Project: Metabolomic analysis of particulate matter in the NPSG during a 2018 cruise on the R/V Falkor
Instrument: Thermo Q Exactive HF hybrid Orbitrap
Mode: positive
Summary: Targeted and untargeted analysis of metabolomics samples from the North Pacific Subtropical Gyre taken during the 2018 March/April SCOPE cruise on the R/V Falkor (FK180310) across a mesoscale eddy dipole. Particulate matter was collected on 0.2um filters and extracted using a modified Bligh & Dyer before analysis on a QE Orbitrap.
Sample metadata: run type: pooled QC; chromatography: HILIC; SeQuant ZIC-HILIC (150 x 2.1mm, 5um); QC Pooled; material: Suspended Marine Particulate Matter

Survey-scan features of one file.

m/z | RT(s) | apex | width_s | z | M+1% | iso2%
172.959 | 1181 | 2.9e4 | 22 | - | - | -
140.017 | 1182 | 4.4e4 | 45 | - | - | -
341.104 | 1182 | 3.4e4 | 37 | - | - | -
280.176 | 1182 | 3.0e4 | 7 | - | - | -
246.932 | 1183 | 4.1e4 | 61 | - | - | -
289.958 | 1183 | 3.5e4 | 26 | - | - | -
288.924 | 1183 | 3.2e4 | 14 | - | - | -
177.055 | 1184 | 4.3e4 | 332 | - | - | -
168.102 | 1184 | 4.0e4 | 9 | - | - | -
228.232 | 1184 | 3.7e4 | 4 | - | - | -
153.033 | 1185 | 9.8e4 | 289 | - | - | -
144.928 | 1185 | 3.6e4 | 54 | - | - | -
114.111 | 1185 | 3.0e4 | 20 | - | - | -
286.925 | 1185 | 2.9e4 | 9 | - | - | -
119.036 | 1185 | 5.0e4 | 218 | - | - | -
214.972 | 1185 | 4.1e4 | 151 | - | - | -
199.181 | 1185 | 3.3e4 | 25 | - | - | -
436.254 | 1185 | 3.3e4 | 8 | - | - | -
179.143 | 1185 | 3.1e4 | 29 | - | - | -
304.923 | 1186 | 4.3e4 | 75 | - | - | -
99.041 | 1186 | 3.9e4 | 146 | - | - | -
73.077 | 1186 | 3.4e4 | 39 | - | - | -
184.181 | 1186 | 3.3e4 | 44 | - | - | -
102.536 | 1187 | 4.3e4 | 31 | - | - | -
98.069 | 1187 | 3.4e4 | 43 | - | - | -
177.091 | 1187 | 3.1e4 | 53 | - | - | -
141.014 | 1187 | 3.0e4 | 22 | - | - | -
350.899 | 1188 | 3.5e4 | 35 | - | - | -
121.065 | 1188 | 3.1e4 | 13 | - | - | -
187.144 | 1189 | 2.9e4 | 23 | - | - | -
95.049 | 1194 | 7.1e4 | 27 | - | - | -
237.954 | 1195 | 5.2e4 | 112 | - | - | -
81.521 | 1195 | 3.2e4 | 13 | - | - | -
241.107 | 1195 | 2.9e4 | 43 | - | - | -
98.072 | 1196 | 8.8e4 | 85 | - | - | -
199.133 | 1196 | 3.4e4 | 16 | - | - | -
318.112 | 1196 | 3.4e4 | 8 | - | - | -
288.924 | 1196 | 3.2e4 | 10 | - | - | -
98.991 | 1197 | 5.9e4 | 74 | - | - | -
232.119 | 1197 | 3.2e4 | 35 | - | - | -
